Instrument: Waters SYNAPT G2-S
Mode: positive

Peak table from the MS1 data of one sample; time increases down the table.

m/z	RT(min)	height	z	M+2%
487.486	18.79	7.4e2	-	-
983.222	18.79	6.4e2	-	-
1132.258	18.79	5.7e2	-	-
751.199	18.79	4.1e2	1	-
337.086	18.82	7.2e2	-	-
1025.251	18.82	4.4e2	-	-
1057.235	18.83	7.2e2	-	-
910.220	18.83	5.2e2	-	-
442.039	18.83	5.0e2	-	-
951.239	18.83	4.5e2	-	-
836.185	18.83	4.2e2	-	-
1129.248	18.84	7.0e2	-	-
1097.282	18.84	4.4e2	-	-
347.168	18.84	3.8e2	-	-
800.204	18.85	3.7e2	-	-
133.029	18.85	5.7e2	-	-
836.207	18.85	4.6e2	-	-
324.184	18.85	3.8e2	-	-
161.048	18.89	3.8e2	-	-
984.228	18.91	6.4e2	-	-
1130.275	18.91	5.9e2	-	-
355.057	18.91	5.0e2	-	-
347.171	18.91	4.0e2	-	-
391.040	18.93	4.8e2	-	-
947.223	18.93	4.9e2	-	-
1098.267	18.94	7.0e2	-	-
710.173	18.96	5.7e2	-	-
909.203	18.97	5.4e2	-	-
1131.276	18.97	3.8e2	-	-
1023.264	18.98	7.2e2	-	-
550.604	19.01	6.3e2	-	-
495.041	19.01	4.7e2	-	-
1169.297	19.01	3.9e2	-	-
136.009	19.08	4.6e2	-	-
836.196	19.09	7.5e2	1	-
337.084	19.09	7.0e2	-	-
338.037	19.09	4.8e2	-	-
450.027	19.10	4.8e2	-	-
1098.280	19.10	4.0e2	-	-
1133.261	19.10	3.7e2	-	-
362.354	19.10	3.8e2	-	-
297.138	19.11	4.6e2	-	-
910.211	19.11	5.8e2	-	-
751.203	19.11	4.5e2	-	-
429.069	19.11	3.9e2	-	-
800.207	19.11	4.8e2	-	-
519.116	19.11	4.4e2	-	-
393.035	19.11	4.1e2	-	-
1169.284	19.12	7.7e2	1	99
614.159	19.12	5.3e2	-	-
161.048	19.12	4.3e2	-	-
362.359	19.12	4.1e2	-	-
1131.271	19.12	4.1e2	-	-
1173.284	19.12	3.9e2	-	-
951.239	19.13	4.4e2	-	-
324.184	19.13	3.8e2	-	-
949.250	19.16	8.1e2	-	-
354.157	19.16	4.8e2	-	-
1132.263	19.16	7.2e2	-	-
337.080	19.16	5.1e2	-	-
163.038	19.18	3.7e2	-	-
800.212	19.19	7.0e2	-	-
1128.271	19.19	6.3e2	-	-
710.171	19.19	5.1e2	-	-
1024.251	19.20	7.7e2	-	-
1021.243	19.25	5.5e2	1	-
347.164	19.25	3.8e2	-	-
515.518	19.27	4.9e2	1	-
279.127	19.27	4.2e2	-	-
607.033	19.28	4.6e2	-	-
539.138	19.28	3.8e2	-	-
178.055	19.29	4.4e2	-	-
337.087	19.29	4.8e2	-	-
503.029	19.29	4.7e2	-	-
219.007	19.29	4.1e2	-	-
113.004	19.30	7.4e2	-	-
236.054	19.30	6.1e2	-	-
950.225	19.30	3.9e2	-	-
836.208	19.30	5.5e2	-	-
710.175	19.33	6.5e2	-	-
1058.246	19.34	6.6e2	-	-
800.208	19.34	5.5e2	-	-
495.038	19.34	4.2e2	-	-
801.208	19.36	5.5e2	-	-
236.057	19.36	4.7e2	-	-
362.354	19.36	5.0e2	-	-
614.159	19.36	4.8e2	-	-
763.183	19.36	3.8e2	-	-
876.222	19.36	7.3e2	-	-
442.042	19.36	4.7e2	-	-
355.053	19.36	4.4e2	-	-
1132.249	19.36	4.0e2	-	-
984.217	19.37	3.9e2	-	-
909.204	19.40	7.9e2	-	-
836.187	19.40	4.5e2	-	-
1172.273	19.40	5.0e2	-	-
495.043	19.40	4.9e2	-	-
1058.234	19.41	4.7e2	1	-
487.485	19.41	4.5e2	-	-
136.008	19.41	3.9e2	-	-
